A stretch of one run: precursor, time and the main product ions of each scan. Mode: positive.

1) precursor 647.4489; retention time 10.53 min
m/z 179.025 0.159, 362.195 0.163, 391.279 0.167, 423.185 0.140, 535.327 0.278, 538.343 0.221, 590.433 0.175, 645.418 0.200, 645.480 0.165, 647.450 1.000

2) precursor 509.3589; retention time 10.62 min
m/z 319.257 0.121, 324.199 0.127, 394.256 0.143, 397.236 0.442, 410.227 0.129, 446.937 0.133, 469.328 0.293, 470.340 0.319, 507.321 0.203, 509.357 1.000

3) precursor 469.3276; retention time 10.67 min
m/z 90.980 0.188, 95.093 0.144, 195.106 0.146, 202.214 0.181, 242.147 0.151, 342.199 0.146, 371.369 0.162, 467.260 0.148, 467.367 0.462, 469.328 1.000

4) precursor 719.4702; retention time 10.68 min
m/z 265.064 0.123, 267.080 0.113, 335.213 0.137, 577.519 0.141, 578.526 0.109, 683.436 0.094, 715.527 0.158, 716.524 0.250, 717.429 0.167, 719.466 1.000

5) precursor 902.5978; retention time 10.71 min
m/z 200.116 0.156, 309.162 0.144, 311.841 0.147, 705.569 0.147, 786.000 0.171, 842.568 0.142, 843.570 0.149, 900.587 0.453, 901.030 0.140, 902.596 1.000

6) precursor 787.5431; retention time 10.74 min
m/z 107.049 0.135, 266.117 0.089, 563.220 0.113, 619.290 0.095, 705.550 0.096, 706.533 0.117, 727.525 0.200, 728.521 0.096, 785.508 0.214, 787.546 1.000

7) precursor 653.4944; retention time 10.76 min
m/z 85.102 0.163, 117.091 0.181, 136.990 0.151, 225.256 0.151, 371.235 0.165, 381.229 0.140, 521.396 0.149, 537.298 0.140, 651.526 0.230, 653.490 1.000

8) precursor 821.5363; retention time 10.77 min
m/z 200.117 0.140, 333.085 0.134, 648.426 0.153, 710.414 0.123, 759.500 0.160, 761.509 0.123, 817.582 0.184, 818.551 0.222, 819.532 0.256, 821.529 1.000

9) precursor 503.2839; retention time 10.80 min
m/z 143.089 0.141, 236.134 0.132, 323.033 0.132, 370.241 0.161, 455.896 0.134, 457.274 0.368, 459.374 0.134, 501.386 0.201, 501.435 0.170, 503.280 1.000

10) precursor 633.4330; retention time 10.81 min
m/z 347.174 0.050, 409.182 0.078, 410.200 0.049, 447.242 0.047, 467.203 0.054, 521.307 0.388, 522.308 0.080, 523.318 0.091, 631.481 0.055, 633.433 1.000

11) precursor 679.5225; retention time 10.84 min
m/z 254.247 0.260, 279.134 0.276, 335.189 0.882, 353.203 0.298, 391.259 0.760, 465.329 0.675, 466.339 0.448, 521.387 0.254, 677.404 1.000, 677.479 0.339

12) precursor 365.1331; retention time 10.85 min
m/z 90.975 0.603, 162.051 0.667, 179.070 0.551, 184.892 0.718, 201.147 0.795, 236.990 0.769, 251.216 0.692, 309.164 0.795, 328.342 0.692, 363.166 1.000

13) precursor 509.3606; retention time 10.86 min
m/z 285.110 0.081, 323.193 0.053, 325.219 0.058, 397.235 0.438, 398.240 0.259, 399.235 0.051, 467.334 0.055, 469.331 0.082, 506.331 0.056, 509.361 1.000

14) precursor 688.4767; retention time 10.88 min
m/z 132.098 0.174, 296.180 0.136, 464.217 0.207, 576.354 0.241, 679.461 0.129, 684.449 0.137, 685.440 0.640, 685.920 0.174, 686.448 0.284, 688.473 1.000

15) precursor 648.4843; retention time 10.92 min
m/z 190.124 0.520, 226.120 0.461, 286.145 0.800, 304.154 0.585, 323.168 0.286, 360.216 0.413, 378.227 0.899, 406.220 1.000, 490.357 0.333, 648.485 0.981

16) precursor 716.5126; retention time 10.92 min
m/z 151.073 0.129, 166.094 0.142, 179.108 0.136, 266.156 0.116, 335.219 0.341, 336.224 0.283, 391.285 0.187, 463.302 0.158, 714.518 0.182, 716.513 1.000

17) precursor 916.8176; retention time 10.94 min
m/z 131.066 0.107, 200.164 0.123, 360.252 0.145, 378.270 0.102, 444.324 0.104, 638.207 0.119, 762.689 0.119, 856.769 0.106, 914.799 0.180, 916.813 1.000

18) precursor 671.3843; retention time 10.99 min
m/z 106.963 0.095, 193.049 0.092, 330.215 0.093, 378.355 0.111, 407.181 0.116, 409.298 0.090, 472.219 0.090, 604.304 0.099, 669.429 0.206, 671.385 1.000

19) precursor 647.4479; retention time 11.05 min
m/z 149.058 0.110, 211.060 0.330, 229.070 0.286, 245.116 0.116, 286.143 0.258, 304.154 0.130, 322.163 0.128, 378.225 0.119, 535.322 0.219, 647.446 1.000

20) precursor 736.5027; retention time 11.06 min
m/z 193.085 0.168, 237.073 0.238, 239.089 1.000, 257.104 0.215, 279.081 0.223, 673.461 0.220, 733.480 0.542, 733.595 0.186, 734.502 0.470, 736.503 0.968

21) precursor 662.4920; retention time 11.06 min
m/z 243.116 0.099, 342.214 0.120, 380.744 0.113, 502.661 0.105, 550.369 0.308, 554.366 0.110, 613.137 0.100, 659.498 0.132, 660.483 0.187, 662.493 1.000

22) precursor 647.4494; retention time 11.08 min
m/z 193.049 0.140, 211.059 0.188, 229.070 0.375, 245.116 0.122, 286.143 0.308, 304.154 0.187, 350.161 0.119, 535.325 0.227, 587.426 0.194, 647.450 1.000

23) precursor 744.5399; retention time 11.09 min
m/z 205.086 0.129, 251.091 0.122, 269.099 0.103, 345.240 0.096, 589.322 0.121, 632.406 0.149, 684.499 0.151, 742.524 0.211, 742.534 0.111, 744.536 1.000

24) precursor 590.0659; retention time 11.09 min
m/z 118.105 0.139, 127.153 0.141, 177.131 0.129, 284.182 0.159, 479.301 0.133, 583.387 0.135, 587.493 0.153, 587.544 1.000, 588.427 0.173, 588.554 0.557

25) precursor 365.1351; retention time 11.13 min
m/z 90.978 0.827, 131.088 0.521, 166.155 0.459, 172.028 0.551, 184.887 0.653, 228.268 0.531, 321.207 0.469, 341.380 0.551, 349.319 1.000, 365.136 0.490

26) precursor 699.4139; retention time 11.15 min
m/z 115.116 0.130, 186.124 0.128, 187.070 0.179, 215.170 0.116, 243.175 0.121, 244.162 0.111, 249.056 0.121, 645.367 0.200, 696.559 0.115, 699.412 1.000

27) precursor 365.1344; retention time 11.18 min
m/z 90.976 0.931, 121.095 0.806, 130.172 0.903, 144.169 0.750, 162.054 0.944, 183.192 1.000, 184.165 0.569, 240.112 0.847, 242.868 0.833, 363.306 0.667

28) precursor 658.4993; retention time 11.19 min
m/z 213.075 0.299, 239.124 0.226, 251.153 0.204, 280.159 0.207, 477.313 1.000, 489.316 0.219, 550.377 0.320, 617.361 0.223, 655.934 0.210, 658.500 0.445

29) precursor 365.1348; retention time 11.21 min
m/z 109.103 0.833, 159.082 0.551, 162.052 0.590, 205.199 1.000, 216.136 0.731, 231.208 0.859, 240.837 0.910, 275.185 0.539, 332.741 0.820, 363.159 0.680

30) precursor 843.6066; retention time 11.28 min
m/z 87.048 0.155, 117.091 0.176, 158.960 0.146, 186.122 0.176, 200.123 0.164, 317.232 0.155, 762.511 0.148, 841.581 0.197, 841.888 0.160, 843.602 1.000

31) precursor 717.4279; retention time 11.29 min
m/z 183.064 0.099, 187.072 0.102, 193.155 0.104, 475.284 0.099, 497.281 1.000, 498.280 0.394, 648.447 0.105, 660.365 0.174, 715.534 0.144, 717.431 0.146

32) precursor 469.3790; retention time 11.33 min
m/z 170.885 0.797, 172.138 0.826, 213.246 0.811, 227.197 0.956, 233.968 0.826, 242.953 1.000, 287.174 0.913, 311.081 0.927, 467.249 0.884, 467.305 0.870

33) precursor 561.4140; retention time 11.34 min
m/z 177.113 0.177, 310.313 0.256, 337.164 0.347, 449.290 0.905, 450.286 0.261, 519.376 0.258, 558.507 0.301, 559.375 0.581, 559.514 1.000, 561.411 0.919

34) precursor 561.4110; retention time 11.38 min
m/z 97.099 0.174, 339.157 0.197, 449.296 0.211, 515.321 0.279, 527.289 0.174, 540.656 0.182, 559.383 1.000, 559.464 0.269, 559.516 0.510, 561.410 0.555

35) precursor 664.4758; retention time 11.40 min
m/z 225.074 0.116, 489.329 0.075, 549.338 0.204, 550.336 0.093, 601.441 0.136, 602.444 0.084, 603.450 0.077, 661.463 1.000, 662.465 0.571, 664.475 0.177

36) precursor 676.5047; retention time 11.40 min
m/z 83.055 0.178, 162.054 0.182, 303.971 0.162, 352.240 0.162, 398.325 0.187, 482.380 0.250, 511.991 0.164, 616.482 0.239, 673.454 0.301, 676.508 1.000

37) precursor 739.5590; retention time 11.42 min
m/z 262.146 0.132, 302.206 0.116, 306.129 0.125, 308.148 0.673, 391.284 0.488, 575.426 0.800, 576.429 0.245, 736.459 0.120, 737.498 0.132, 739.557 1.000

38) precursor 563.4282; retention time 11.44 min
m/z 282.270 0.129, 299.303 0.100, 310.311 0.102, 357.144 0.110, 451.301 0.094, 515.317 0.172, 560.518 0.160, 561.326 0.368, 561.389 0.115, 563.426 1.000

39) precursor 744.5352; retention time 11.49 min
m/z 251.089 0.196, 632.413 0.163, 666.525 0.214, 682.493 0.144, 688.509 0.405, 702.395 0.158, 740.549 0.154, 741.567 0.146, 742.519 0.762, 744.534 1.000

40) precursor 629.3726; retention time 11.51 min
m/z 90.982 0.087, 165.006 0.096, 186.960 0.093, 226.955 0.084, 241.130 0.091, 283.258 0.098, 389.091 0.087, 423.237 0.093, 626.420 0.087, 629.373 1.000

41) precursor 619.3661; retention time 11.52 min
m/z 124.085 0.218, 175.115 0.163, 175.142 0.199, 257.073 0.192, 284.065 0.170, 338.345 0.205, 587.509 0.183, 594.409 0.183, 603.102 0.289, 619.366 1.000

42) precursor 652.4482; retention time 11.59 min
m/z 190.118 0.758, 262.109 0.709, 264.119 1.000, 265.128 0.936, 495.265 0.911, 544.364 0.959, 552.341 0.686, 607.397 1.000, 649.436 0.661, 650.441 0.653

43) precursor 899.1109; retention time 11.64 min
m/z 200.114 0.633, 203.123 1.000, 215.153 0.404, 229.138 0.436, 233.169 0.452, 235.156 0.447, 258.159 0.638, 264.189 0.458, 515.318 0.548, 899.111 0.729

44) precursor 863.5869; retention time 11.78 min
m/z 290.904 0.140, 297.190 0.132, 311.102 0.118, 329.122 0.116, 478.014 0.162, 504.412 0.171, 803.600 0.158, 860.710 0.121, 861.562 0.362, 863.589 1.000

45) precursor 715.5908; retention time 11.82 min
m/z 130.161 1.000, 131.164 0.112, 132.162 0.063, 207.144 0.059, 419.255 0.066, 474.311 0.170, 530.376 0.346, 531.373 0.131, 586.438 0.335, 587.437 0.229

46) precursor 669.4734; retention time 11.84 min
m/z 311.295 0.224, 409.689 0.190, 418.245 0.215, 432.498 0.176, 474.316 0.827, 530.374 1.000, 531.383 0.229, 586.435 0.911, 587.442 0.422, 667.542 0.179

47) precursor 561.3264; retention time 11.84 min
m/z 170.047 0.113, 310.313 0.222, 373.027 0.147, 458.276 0.131, 525.427 0.137, 539.458 0.111, 557.682 0.143, 559.382 1.000, 559.514 0.260, 561.327 0.524

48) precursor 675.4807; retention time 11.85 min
m/z 90.093 0.140, 98.049 0.144, 238.180 0.122, 563.355 0.250, 564.415 0.124, 586.434 0.164, 614.480 0.162, 615.481 0.149, 672.553 0.135, 675.481 1.000

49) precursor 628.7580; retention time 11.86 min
m/z 194.125 0.177, 233.187 0.174, 265.211 0.155, 418.254 0.265, 474.316 1.000, 530.375 0.616, 531.375 0.472, 586.438 0.521, 587.441 0.289, 628.755 0.170

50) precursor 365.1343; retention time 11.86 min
m/z 90.977 0.722, 111.079 0.931, 183.184 1.000, 195.110 0.653, 231.097 0.764, 296.060 0.653, 303.224 0.861, 324.332 0.681, 350.323 0.708, 363.187 0.875

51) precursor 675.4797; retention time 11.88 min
m/z 126.853 0.191, 177.070 0.180, 247.097 0.180, 287.263 0.174, 414.252 0.177, 614.463 0.218, 617.493 0.218, 640.897 0.188, 647.142 0.174, 675.479 1.000

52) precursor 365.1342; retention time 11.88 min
m/z 66.029 0.821, 90.988 0.428, 96.944 0.428, 163.109 0.619, 164.009 0.726, 183.185 0.512, 184.900 1.000, 188.087 0.405, 349.330 0.512, 363.167 0.738

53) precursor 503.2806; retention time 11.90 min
m/z 176.068 0.222, 185.920 0.169, 233.195 0.174, 267.198 0.181, 399.236 0.234, 457.273 0.236, 458.272 0.194, 501.235 0.211, 501.336 0.368, 503.281 1.000

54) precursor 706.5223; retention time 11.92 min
m/z 124.082 0.182, 260.130 0.176, 260.165 0.146, 418.253 0.139, 438.778 0.114, 474.306 0.118, 594.396 0.403, 595.403 0.121, 704.474 0.154, 706.524 1.000

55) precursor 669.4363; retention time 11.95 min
m/z 129.836 0.127, 230.981 0.116, 311.289 0.189, 370.801 0.118, 460.997 0.118, 530.367 0.113, 546.371 0.111, 586.456 0.122, 667.518 0.149, 669.436 1.000

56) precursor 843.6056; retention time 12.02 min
m/z 203.125 0.119, 226.857 0.112, 507.136 0.136, 732.474 0.119, 762.613 0.172, 775.978 0.127, 777.535 0.127, 783.575 0.191, 784.595 0.127, 843.602 1.000

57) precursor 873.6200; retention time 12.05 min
m/z 229.138 0.223, 370.262 0.239, 393.896 0.248, 420.197 0.226, 477.233 0.213, 517.462 0.219, 812.603 0.329, 837.011 0.213, 871.610 0.381, 873.619 1.000

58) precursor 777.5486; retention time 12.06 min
m/z 221.079 0.071, 267.089 0.118, 279.121 0.062, 285.098 0.174, 665.423 0.058, 717.542 0.097, 718.519 0.069, 718.566 0.063, 775.531 0.388, 777.545 1.000

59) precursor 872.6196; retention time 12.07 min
m/z 213.125 0.101, 256.099 0.082, 261.156 0.082, 291.212 0.082, 298.977 0.080, 420.210 0.127, 573.832 0.086, 703.285 0.090, 870.596 0.253, 872.621 1.000

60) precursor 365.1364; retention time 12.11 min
m/z 67.900 0.743, 90.977 0.814, 149.134 1.000, 158.965 0.857, 184.891 0.800, 252.129 0.857, 305.157 0.929, 347.168 0.643, 349.331 0.729, 362.290 0.843

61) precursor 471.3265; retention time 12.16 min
m/z 106.962 0.182, 177.088 0.174, 184.905 0.185, 270.826 0.146, 316.145 0.166, 337.109 0.138, 343.118 0.146, 405.232 0.146, 469.399 0.157, 471.325 1.000

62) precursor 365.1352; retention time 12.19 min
m/z 120.081 0.533, 132.986 0.533, 137.095 0.495, 150.018 0.645, 151.099 0.486, 158.957 0.458, 183.185 1.000, 244.131 0.486, 324.328 0.729, 365.136 0.505

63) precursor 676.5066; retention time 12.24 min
m/z 218.124 0.373, 268.182 0.311, 371.237 0.271, 389.249 0.307, 467.212 0.289, 594.505 0.462, 616.483 0.355, 617.502 0.413, 673.547 0.284, 676.507 1.000

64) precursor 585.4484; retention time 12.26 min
m/z 79.957 0.104, 158.965 0.190, 176.064 0.189, 231.063 0.157, 283.258 0.106, 312.032 0.135, 339.158 0.112, 582.866 0.123, 583.376 0.121, 585.453 1.000

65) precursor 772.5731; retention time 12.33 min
m/z 130.945 0.089, 155.059 0.105, 170.032 0.103, 179.105 0.089, 226.948 0.090, 233.115 0.094, 370.226 0.101, 385.177 0.094, 391.283 0.337, 772.577 1.000

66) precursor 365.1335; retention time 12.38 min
m/z 90.976 0.538, 107.086 0.796, 158.964 1.000, 163.003 0.796, 176.060 0.591, 192.000 0.709, 318.152 0.624, 341.864 0.538, 349.321 0.570, 363.197 0.581

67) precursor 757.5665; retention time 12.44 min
m/z 158.958 0.062, 203.130 0.079, 216.961 0.060, 228.814 0.061, 431.246 0.089, 432.228 0.097, 645.444 0.091, 691.510 0.103, 692.509 0.066, 757.566 1.000

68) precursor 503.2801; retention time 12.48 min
m/z 49.012 0.160, 107.966 0.106, 301.204 0.110, 371.170 0.145, 399.234 0.185, 457.278 0.168, 457.314 0.129, 501.363 0.183, 501.539 0.110, 503.283 1.000

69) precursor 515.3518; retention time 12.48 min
m/z 90.976 0.141, 106.956 0.141, 158.967 0.137, 176.064 0.401, 212.232 0.137, 226.951 0.176, 301.958 0.137, 312.038 0.144, 513.418 0.302, 515.353 1.000

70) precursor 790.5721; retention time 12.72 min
m/z 87.047 0.154, 158.966 0.182, 226.953 0.186, 267.763 0.125, 417.017 0.130, 583.893 0.132, 617.404 0.144, 786.589 0.265, 787.584 0.261, 790.578 1.000

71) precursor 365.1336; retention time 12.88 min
m/z 162.995 0.721, 210.123 0.639, 287.125 0.492, 300.926 0.377, 317.253 1.000, 324.324 0.459, 339.366 0.738, 340.785 0.771, 363.155 0.590, 363.220 0.590

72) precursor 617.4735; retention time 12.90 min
m/z 300.306 0.330, 431.345 0.330, 459.425 0.362, 487.438 0.324, 561.174 0.324, 574.372 0.314, 615.398 0.362, 615.496 0.500, 615.570 0.691, 617.468 1.000

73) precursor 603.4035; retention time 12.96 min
m/z 107.966 0.250, 110.108 0.175, 133.082 0.207, 203.120 0.229, 493.322 0.212, 531.429 0.183, 537.395 0.473, 538.397 0.333, 601.467 0.495, 603.403 1.000

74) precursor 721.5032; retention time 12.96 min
m/z 99.081 0.087, 186.121 0.126, 226.995 0.083, 495.264 0.089, 551.325 0.193, 552.331 0.093, 607.388 0.085, 608.388 0.119, 663.444 0.191, 685.433 1.000

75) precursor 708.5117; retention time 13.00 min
m/z 495.267 0.502, 496.269 0.149, 551.327 0.712, 552.329 0.199, 607.390 1.000, 608.394 0.421, 609.399 0.103, 663.453 0.941, 664.458 0.399, 665.458 0.184

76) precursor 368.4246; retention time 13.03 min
m/z 85.100 0.055, 255.238 0.058, 269.710 0.061, 300.872 0.049, 324.214 0.049, 324.326 0.155, 342.163 0.055, 353.179 0.051, 357.304 0.050, 368.426 1.000

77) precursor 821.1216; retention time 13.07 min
m/z 137.998 0.039, 156.082 0.060, 158.042 0.054, 161.050 0.042, 685.194 1.000, 686.196 0.389, 687.200 0.140, 688.198 0.053, 690.776 0.039, 698.240 0.038

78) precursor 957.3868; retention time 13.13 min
m/z 97.071 0.109, 158.965 0.108, 225.230 0.088, 226.950 1.000, 236.125 0.084, 291.898 0.090, 294.937 0.207, 685.440 0.178, 686.437 0.140, 704.484 0.096

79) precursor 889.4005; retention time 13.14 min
m/z 158.964 0.472, 226.222 0.156, 226.951 1.000, 227.083 0.158, 229.068 0.140, 230.124 0.147, 230.143 0.151, 230.248 0.252, 685.439 0.178, 887.646 0.149

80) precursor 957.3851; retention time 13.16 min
m/z 158.964 0.104, 226.949 1.000, 227.958 0.080, 294.307 0.081, 294.943 0.407, 296.179 0.092, 296.301 0.156, 685.431 0.126, 687.466 0.086, 688.460 0.087

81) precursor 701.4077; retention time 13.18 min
m/z 159.973 0.079, 226.950 1.000, 362.928 0.216, 363.920 0.131, 393.747 0.078, 430.908 0.144, 462.284 0.088, 575.099 0.078, 698.450 0.105, 701.405 0.655

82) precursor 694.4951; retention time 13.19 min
m/z 200.952 0.314, 226.951 0.834, 495.266 0.461, 496.275 0.362, 551.332 1.000, 552.327 0.740, 607.390 0.979, 608.391 0.520, 663.448 0.615, 664.455 0.314

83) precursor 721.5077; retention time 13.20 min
m/z 175.953 0.056, 226.951 0.180, 362.925 0.060, 551.326 0.103, 577.517 0.101, 578.515 0.061, 607.372 0.083, 685.435 1.000, 685.527 0.073, 686.447 0.084

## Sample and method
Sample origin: Pseudomonas aeruginosa
Acquired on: maXis
Preparation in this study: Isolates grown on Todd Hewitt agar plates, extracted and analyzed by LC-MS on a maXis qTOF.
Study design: Clinical bacterial isolates from cystic fibrosis patients were grown on Todd Hewitt agar and profiled by LC-MS. Runs include isolates of several species plus blanks and mixed controls.
Material: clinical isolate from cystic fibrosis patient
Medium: Todd Hewitt agar
Study: CF Strains Todd Hewitt Agar
Tags: Cystic fibrosis, bacterial isolates
Accession: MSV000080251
